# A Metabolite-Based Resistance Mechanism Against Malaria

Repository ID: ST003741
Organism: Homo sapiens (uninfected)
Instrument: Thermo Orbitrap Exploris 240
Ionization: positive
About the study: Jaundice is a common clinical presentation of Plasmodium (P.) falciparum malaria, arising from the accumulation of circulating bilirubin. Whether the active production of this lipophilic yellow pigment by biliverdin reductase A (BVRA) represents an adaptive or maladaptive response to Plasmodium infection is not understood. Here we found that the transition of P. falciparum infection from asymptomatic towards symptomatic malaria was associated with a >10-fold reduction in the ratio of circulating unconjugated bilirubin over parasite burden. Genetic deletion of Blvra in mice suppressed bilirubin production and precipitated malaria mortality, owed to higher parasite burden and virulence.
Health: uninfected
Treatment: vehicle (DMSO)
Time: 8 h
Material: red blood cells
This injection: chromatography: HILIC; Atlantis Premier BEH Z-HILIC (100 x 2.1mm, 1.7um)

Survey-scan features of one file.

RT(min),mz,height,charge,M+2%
1.66,653.1397,1.4e5,1,-
1.66,682.1677,1.2e5,-,-
1.66,180.1380,8.3e4,-,-
1.66,706.1442,5.6e4,-,-
1.67,139.0500,2.3e5,-,-
1.67,223.1074,1.7e5,-,-
1.67,183.0761,1.1e5,-,-
1.67,188.1641,6.5e4,-,-
1.67,352.2323,4.5e4,-,-
1.69,674.1340,1.6e5,1,-
1.69,690.1084,1.3e5,1,-
1.69,258.1695,1.2e5,-,-
1.69,256.1111,6.0e4,-,-
1.69,246.0903,5.8e4,-,-
1.69,446.2588,4.3e4,-,-
1.70,651.1443,5.1e5,1,-
1.70,217.1332,6.1e4,-,-
1.70,654.1458,5.8e4,-,-
1.70,351.1478,5.7e4,-,-
1.72,194.1171,1.8e5,-,-
1.74,835.2853,2.7e5,1,16
1.74,143.0813,4.9e4,-,-
1.74,202.1070,4.8e4,-,-
1.74,168.0588,4.3e4,-,-
1.75,676.1303,4.8e4,-,-
1.77,114.1275,4.4e4,-,-
1.80,88.1118,9.7e4,-,-
1.80,168.0600,6.6e4,-,-
1.80,141.0656,6.1e4,-,-
1.80,169.0623,5.1e4,-,-
1.81,68.4638,1.3e5,-,-
1.81,496.2003,6.3e4,-,-
1.81,338.3410,5.6e4,-,-
1.83,200.0913,1.6e5,-,-
1.83,384.2950,8.8e4,-,-
1.83,168.0615,7.7e4,-,-
1.83,781.2382,5.9e4,-,-
1.83,190.0471,5.8e4,-,-
1.84,111.0914,2.5e5,1,-
1.84,212.0721,1.9e5,-,-
